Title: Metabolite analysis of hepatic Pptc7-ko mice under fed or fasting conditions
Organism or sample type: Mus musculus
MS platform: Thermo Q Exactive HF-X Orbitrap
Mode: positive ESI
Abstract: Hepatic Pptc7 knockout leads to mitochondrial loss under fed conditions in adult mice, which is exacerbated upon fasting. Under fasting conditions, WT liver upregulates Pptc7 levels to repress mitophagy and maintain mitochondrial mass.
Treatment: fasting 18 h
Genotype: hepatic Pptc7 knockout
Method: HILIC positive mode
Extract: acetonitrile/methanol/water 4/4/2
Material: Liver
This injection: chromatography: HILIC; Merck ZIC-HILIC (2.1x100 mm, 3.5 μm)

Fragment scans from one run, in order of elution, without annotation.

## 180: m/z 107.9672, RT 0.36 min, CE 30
M/Z	Height
80.050	61
81.045	71
93.058	63
104.077	21
107.967	100

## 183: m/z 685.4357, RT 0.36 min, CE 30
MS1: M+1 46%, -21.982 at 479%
M/Z	Height
670.411	1
685.436	100

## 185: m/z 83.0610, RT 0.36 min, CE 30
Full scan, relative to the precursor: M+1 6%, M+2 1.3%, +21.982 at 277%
M/Z	Height
55.055	1
56.050	5
83.061	100

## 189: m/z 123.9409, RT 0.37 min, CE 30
M/Z	Height
83.061	100
107.061	22

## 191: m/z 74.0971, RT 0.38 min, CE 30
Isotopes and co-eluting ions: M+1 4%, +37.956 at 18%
M/Z	Height
56.050	6
57.034	2
57.045	5
58.066	5
59.074	5
74.097	100

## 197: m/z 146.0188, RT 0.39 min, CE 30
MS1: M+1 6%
M/Z	Height
55.055	35
57.034	58
58.066	79
62.891	36
72.081	86
84.081	82
87.045	100
102.092	65
118.065	43
121.123	39
121.966	83
122.046	35
122.970	36

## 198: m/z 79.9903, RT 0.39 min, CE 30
M/Z	Height
53.039	100

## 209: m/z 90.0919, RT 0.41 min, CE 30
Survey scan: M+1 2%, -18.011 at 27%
M/Z	Height
70.066	9
72.081	100
90.092	48

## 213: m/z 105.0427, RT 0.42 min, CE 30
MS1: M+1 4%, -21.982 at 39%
M/Z	Height
52.962	100
68.993	90

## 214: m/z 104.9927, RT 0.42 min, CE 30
M/Z	Height
59.069	100
70.052	91
78.033	98

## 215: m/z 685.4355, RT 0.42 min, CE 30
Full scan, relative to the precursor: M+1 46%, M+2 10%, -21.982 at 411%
M/Z	Height
670.413	1
685.436	100

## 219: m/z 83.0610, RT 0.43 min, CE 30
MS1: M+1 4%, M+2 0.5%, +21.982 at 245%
M/Z	Height
55.055	1
56.050	5
83.061	100

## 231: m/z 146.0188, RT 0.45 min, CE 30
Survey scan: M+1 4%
M/Z	Height
55.055	49
57.034	43
58.066	100
62.930	55
72.081	55
75.040	35
84.081	54
87.045	55
101.060	76
102.092	70
121.966	95
122.970	74
141.158	35

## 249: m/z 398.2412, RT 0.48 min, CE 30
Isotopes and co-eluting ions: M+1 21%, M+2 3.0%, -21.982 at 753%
M/Z	Height
398.242	100

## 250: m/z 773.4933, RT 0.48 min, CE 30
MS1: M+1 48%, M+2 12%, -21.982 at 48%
M/Z	Height
398.242	100

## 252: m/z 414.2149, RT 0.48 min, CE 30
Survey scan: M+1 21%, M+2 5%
M/Z	Height
414.215	100

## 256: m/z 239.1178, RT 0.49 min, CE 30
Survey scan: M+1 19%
M/Z	Height
120.081	11
239.118	100

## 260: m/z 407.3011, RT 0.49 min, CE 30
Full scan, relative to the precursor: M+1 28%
M/Z	Height
376.260	100

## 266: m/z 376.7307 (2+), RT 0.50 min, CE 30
M/Z	Height
57.071	15
209.128	25
292.202	31
293.186	87
302.186	100
358.249	29

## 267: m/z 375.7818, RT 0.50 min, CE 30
M/Z	Height
57.071	16
209.129	23
275.175	6
292.202	30
293.186	67
302.186	100
358.249	20

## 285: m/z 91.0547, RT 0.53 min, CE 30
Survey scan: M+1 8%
M/Z	Height
65.039	16
91.055	100

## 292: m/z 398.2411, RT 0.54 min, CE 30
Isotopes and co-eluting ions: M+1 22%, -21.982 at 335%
M/Z	Height
119.086	1
398.242	100

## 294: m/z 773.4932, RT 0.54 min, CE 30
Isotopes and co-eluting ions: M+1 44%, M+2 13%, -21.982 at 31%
M/Z	Height
398.242	100

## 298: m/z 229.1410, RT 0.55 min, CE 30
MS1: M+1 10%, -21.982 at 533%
M/Z	Height
229.141	100

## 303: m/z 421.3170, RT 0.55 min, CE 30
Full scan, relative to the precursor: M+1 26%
M/Z	Height
376.260	100

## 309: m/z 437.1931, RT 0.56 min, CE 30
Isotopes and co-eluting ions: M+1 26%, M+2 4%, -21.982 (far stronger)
M/Z	Height
303.120	2
437.194	100

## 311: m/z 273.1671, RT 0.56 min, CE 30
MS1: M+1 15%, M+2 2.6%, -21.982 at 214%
M/Z	Height
273.167	100

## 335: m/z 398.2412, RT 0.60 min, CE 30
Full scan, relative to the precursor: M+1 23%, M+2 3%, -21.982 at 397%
M/Z	Height
119.086	1
398.242	100

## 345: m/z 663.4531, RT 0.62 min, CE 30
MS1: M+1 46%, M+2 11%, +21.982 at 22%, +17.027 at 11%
M/Z	Height
383.141	8
439.203	42
495.266	100
551.329	14

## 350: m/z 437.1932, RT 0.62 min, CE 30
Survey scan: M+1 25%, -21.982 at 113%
M/Z	Height
303.120	3
437.194	100

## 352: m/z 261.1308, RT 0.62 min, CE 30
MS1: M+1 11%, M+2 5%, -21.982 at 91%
M/Z	Height
261.131	100

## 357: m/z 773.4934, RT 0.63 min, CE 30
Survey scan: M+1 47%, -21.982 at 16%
M/Z	Height
398.241	100

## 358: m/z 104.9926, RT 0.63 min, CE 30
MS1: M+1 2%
M/Z	Height
52.961	47
53.039	53
63.911	40
79.055	100
95.049	51
103.055	57

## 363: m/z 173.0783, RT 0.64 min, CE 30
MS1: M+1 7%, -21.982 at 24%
M/Z	Height
145.101	1
173.079	100

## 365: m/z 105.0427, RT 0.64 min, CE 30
M/Z	Height
79.055	54
81.998	18
103.055	29
105.045	100

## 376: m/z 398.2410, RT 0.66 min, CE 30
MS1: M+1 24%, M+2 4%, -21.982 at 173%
M/Z	Height
398.242	100

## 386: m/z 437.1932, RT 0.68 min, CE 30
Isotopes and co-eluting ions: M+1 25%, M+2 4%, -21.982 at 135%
M/Z	Height
303.120	2
437.194	100

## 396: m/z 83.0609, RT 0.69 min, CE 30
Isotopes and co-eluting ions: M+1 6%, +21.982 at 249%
M/Z	Height
55.055	2
56.050	4
83.061	100

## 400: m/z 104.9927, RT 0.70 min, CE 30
M/Z	Height
59.069	59
67.062	40
79.055	100
95.050	48
103.055	83

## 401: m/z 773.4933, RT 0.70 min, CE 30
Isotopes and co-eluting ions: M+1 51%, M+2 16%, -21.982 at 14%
M/Z	Height
398.241	100

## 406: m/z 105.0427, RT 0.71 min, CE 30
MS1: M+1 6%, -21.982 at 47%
M/Z	Height
79.055	35
101.903	12
103.054	16
105.045	100

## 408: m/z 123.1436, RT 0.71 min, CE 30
M/Z	Height
78.034	17
80.050	100
96.045	20
106.029	12

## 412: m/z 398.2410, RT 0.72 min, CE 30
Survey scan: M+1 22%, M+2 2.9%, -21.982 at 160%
M/Z	Height
398.241	100

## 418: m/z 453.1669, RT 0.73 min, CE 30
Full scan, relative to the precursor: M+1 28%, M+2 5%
M/Z	Height
59.011	1
59.061	1
81.905	1
89.060	3
93.066	1
97.102	1
109.057	1
133.086	2
160.919	1
267.240	1
329.698	1
453.165	100

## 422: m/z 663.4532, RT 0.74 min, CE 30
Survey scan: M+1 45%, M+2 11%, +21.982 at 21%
M/Z	Height
383.141	8
439.203	40
495.266	100
551.328	14

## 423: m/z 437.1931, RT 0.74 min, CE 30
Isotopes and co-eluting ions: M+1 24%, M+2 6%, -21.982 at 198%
M/Z	Height
303.120	3
437.193	100

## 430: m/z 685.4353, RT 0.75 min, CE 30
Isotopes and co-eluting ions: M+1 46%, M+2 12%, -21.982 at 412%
M/Z	Height
670.415	1
685.436	100

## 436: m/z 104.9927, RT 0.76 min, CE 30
M/Z	Height
61.085	58
79.055	100
91.093	46
101.872	45

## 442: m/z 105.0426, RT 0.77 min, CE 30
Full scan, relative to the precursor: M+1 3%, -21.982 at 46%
M/Z	Height
79.054	16
103.055	19
105.045	100

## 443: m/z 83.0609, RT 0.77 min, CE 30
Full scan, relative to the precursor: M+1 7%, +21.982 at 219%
M/Z	Height
55.055	1
56.050	4
83.061	100

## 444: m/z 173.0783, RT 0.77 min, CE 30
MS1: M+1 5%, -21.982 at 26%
M/Z	Height
72.081	1
102.055	1
130.159	1
145.101	1
173.079	100

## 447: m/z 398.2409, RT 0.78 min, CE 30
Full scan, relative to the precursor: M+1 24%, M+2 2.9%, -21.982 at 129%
M/Z	Height
398.241	100

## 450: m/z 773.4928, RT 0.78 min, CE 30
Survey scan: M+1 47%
M/Z	Height
398.241	100

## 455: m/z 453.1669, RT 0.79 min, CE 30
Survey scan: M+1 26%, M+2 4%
M/Z	Height
69.941	1
89.060	5
133.086	2
194.887	1
213.177	1
291.694	1
315.828	1
351.140	1
389.323	1
431.343	1
453.165	100

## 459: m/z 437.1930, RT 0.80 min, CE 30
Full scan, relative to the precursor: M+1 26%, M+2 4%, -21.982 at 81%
M/Z	Height
303.120	2
437.193	100

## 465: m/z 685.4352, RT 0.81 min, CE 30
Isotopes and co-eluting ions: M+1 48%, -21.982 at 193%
M/Z	Height
670.413	1
685.436	100

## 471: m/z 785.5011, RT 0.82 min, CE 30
M/Z	Height
123.056	100
439.203	20
495.266	99
551.328	36
607.391	5

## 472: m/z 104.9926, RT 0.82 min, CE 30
M/Z	Height
56.941	64
79.055	75
87.939	63
88.970	50
103.054	100

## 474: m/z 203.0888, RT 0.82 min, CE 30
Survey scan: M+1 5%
M/Z	Height
115.954	1
120.967	1
161.079	2
203.089	100

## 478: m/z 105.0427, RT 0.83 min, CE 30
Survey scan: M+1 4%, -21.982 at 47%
M/Z	Height
63.954	15
79.055	24
105.045	100
